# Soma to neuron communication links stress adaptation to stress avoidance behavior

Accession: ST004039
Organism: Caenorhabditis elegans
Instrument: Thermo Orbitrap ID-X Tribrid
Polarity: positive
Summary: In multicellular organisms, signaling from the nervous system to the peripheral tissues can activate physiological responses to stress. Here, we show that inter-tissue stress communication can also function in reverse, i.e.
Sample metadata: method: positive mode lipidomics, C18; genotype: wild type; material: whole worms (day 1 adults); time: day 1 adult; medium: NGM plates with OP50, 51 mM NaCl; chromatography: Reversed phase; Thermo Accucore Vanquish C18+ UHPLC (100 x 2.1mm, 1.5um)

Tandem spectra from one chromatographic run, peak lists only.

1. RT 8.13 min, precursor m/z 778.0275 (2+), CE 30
718.4447 7
605.4570 5
594.4578 11
572.4786 3
184.0731 100

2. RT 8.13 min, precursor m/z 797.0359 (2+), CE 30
1498.7711 5
997.3346 5
746.3955 5
643.4701 7
623.5012 10
605.4493 8
524.3157 9
339.2890 6
201.1640 5
186.0781 7
185.0768 14
184.0733 100

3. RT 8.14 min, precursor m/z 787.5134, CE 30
729.4454 31
646.4934 8
605.4542 100
583.4708 11
299.2589 5
184.0728 11
146.9815 46
131.0858 4
119.0862 5
107.0857 3
105.0700 4
95.0855 4
93.0698 4
91.0543 5
86.0962 16

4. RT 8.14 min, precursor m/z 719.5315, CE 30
186.0784 34
185.0764 39
184.0736 100
93.8600 13

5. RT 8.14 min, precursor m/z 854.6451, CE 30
769.2861 10
671.4896 12
446.0466 12
425.7663 10
321.0235 10
263.2451 11
184.0732 100

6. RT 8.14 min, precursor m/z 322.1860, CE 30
161.6298 100
133.8040 89
75.8334 86

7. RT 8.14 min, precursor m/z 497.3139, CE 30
487.2953 100
328.7605 98

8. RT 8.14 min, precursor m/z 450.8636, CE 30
241.1613 94
197.8744 97
173.4668 100
115.2882 73
66.8317 76

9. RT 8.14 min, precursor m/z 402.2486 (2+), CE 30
556.0499 74
464.3153 72
341.1782 100
319.5214 63
131.3942 56
128.4559 57

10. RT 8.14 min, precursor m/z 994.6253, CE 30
768.4574 22
568.3525 16
485.2882 15
484.1100 15
367.2596 16
298.2014 36
286.1839 17
285.1825 46
284.1875 21
258.1277 14
217.1278 17
216.1220 100
202.1077 56
185.8867 15
166.1596 31
145.0499 19
123.1169 56

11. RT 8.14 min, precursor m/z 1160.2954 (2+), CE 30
2004.4576 23
1249.0479 25
1166.7175 21
852.1361 19
803.2236 18
606.4532 19
247.0658 18
199.1283 22
188.2703 19
184.0732 100

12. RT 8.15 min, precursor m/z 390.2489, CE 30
202.3631 12
184.7131 11
149.0231 100
137.6294 12
54.2677 11

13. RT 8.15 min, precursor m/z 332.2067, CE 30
90.1981 61
88.1115 100
85.5231 58
81.6236 80
71.5114 61

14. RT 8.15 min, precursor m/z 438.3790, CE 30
307.2063 70
239.1494 100
211.9319 65
191.1820 56
174.9406 69
138.0922 61
89.0598 91

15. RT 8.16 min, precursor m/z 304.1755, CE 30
96.6276 98
81.8126 100
81.5487 73
77.1782 83
59.8712 85
50.6335 84

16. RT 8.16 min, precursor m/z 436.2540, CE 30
186.4110 38
150.6509 30
149.0236 100
76.0212 36
70.8336 33
65.3445 30
58.9032 34

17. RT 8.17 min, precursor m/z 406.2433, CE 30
98.3843 100
58.2254 82

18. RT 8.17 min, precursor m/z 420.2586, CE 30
200.7967 94
156.9290 79
145.9093 100
60.9186 91

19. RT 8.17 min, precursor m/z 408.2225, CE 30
274.3316 91
262.8015 92
253.8978 93
211.9373 83
103.9850 84
89.0599 100

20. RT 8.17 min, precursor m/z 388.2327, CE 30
192.7650 46
161.7681 50
114.0641 47
88.1120 100

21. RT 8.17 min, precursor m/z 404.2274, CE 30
240.7875 89
119.6757 83
109.3425 100
60.1072 82
57.6915 86
53.0453 84

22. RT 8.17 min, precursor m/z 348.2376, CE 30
193.3429 65
169.0863 100
133.8522 63
89.5259 66
88.9853 77
64.3876 64
60.5845 68

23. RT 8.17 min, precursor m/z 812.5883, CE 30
754.5447 6
184.0731 100
86.0966 5

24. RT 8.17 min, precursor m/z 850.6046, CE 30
792.5605 3
667.4739 5
316.1194 3
184.0730 100

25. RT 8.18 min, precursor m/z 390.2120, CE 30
332.9235 11
289.7956 11
167.0334 19
149.0230 100
80.9033 12
71.0853 18

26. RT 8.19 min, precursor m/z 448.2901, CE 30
253.0594 48
229.2517 49
202.5596 43
88.1119 100
79.7877 42
75.4402 37
73.5871 43
71.3808 39
70.5607 45
58.6911 42

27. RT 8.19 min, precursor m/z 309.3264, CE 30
309.3262 100
129.8252 10
123.0803 16
118.0410 9
108.9058 8
58.0648 10

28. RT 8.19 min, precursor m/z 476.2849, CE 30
214.2555 72
185.2991 77
163.9774 90
141.4793 74
123.3001 76
107.1557 100
88.1124 96
57.5714 69

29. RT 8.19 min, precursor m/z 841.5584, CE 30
485.5423 3
272.1340 3
185.0752 8
184.0732 100
96.0281 3

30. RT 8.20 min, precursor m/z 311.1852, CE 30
179.2740 100
170.7634 86
123.1325 79
77.5711 83
63.9721 86

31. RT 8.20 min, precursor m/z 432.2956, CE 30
424.8465 50
254.7806 43
88.1122 100
75.0109 41
70.0173 40

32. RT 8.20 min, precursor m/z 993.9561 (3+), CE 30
2360.9604 21
993.9573 100
611.0043 20
592.2775 19
556.2845 21
533.8380 19
335.3111 20
285.1803 36
240.4367 19
216.1244 34

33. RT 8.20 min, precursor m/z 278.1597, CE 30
149.0235 81
115.0752 100
79.9879 39
70.0701 45

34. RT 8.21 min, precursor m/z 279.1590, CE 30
149.0231 100

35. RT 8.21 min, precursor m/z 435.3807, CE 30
435.3772 100
159.9059 13
136.4231 13
129.2049 14
89.6770 12
88.7855 12
64.1354 13
61.9002 13

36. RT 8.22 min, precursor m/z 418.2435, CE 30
332.5734 82
196.5380 93
140.7682 83
101.0239 81
75.5695 74
55.0236 100

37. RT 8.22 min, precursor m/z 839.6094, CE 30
623.4996 8
339.2885 4
185.0767 8
184.0731 100
102.0548 3

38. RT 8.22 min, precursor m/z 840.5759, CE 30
624.4992 4
185.0777 5
184.0731 100
125.0003 3

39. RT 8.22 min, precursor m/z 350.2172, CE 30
243.0318 85
200.8245 96
92.5991 100
85.3030 85
66.5801 84

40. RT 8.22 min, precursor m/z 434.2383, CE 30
427.9006 94
205.8524 93
148.0188 100
146.9412 93
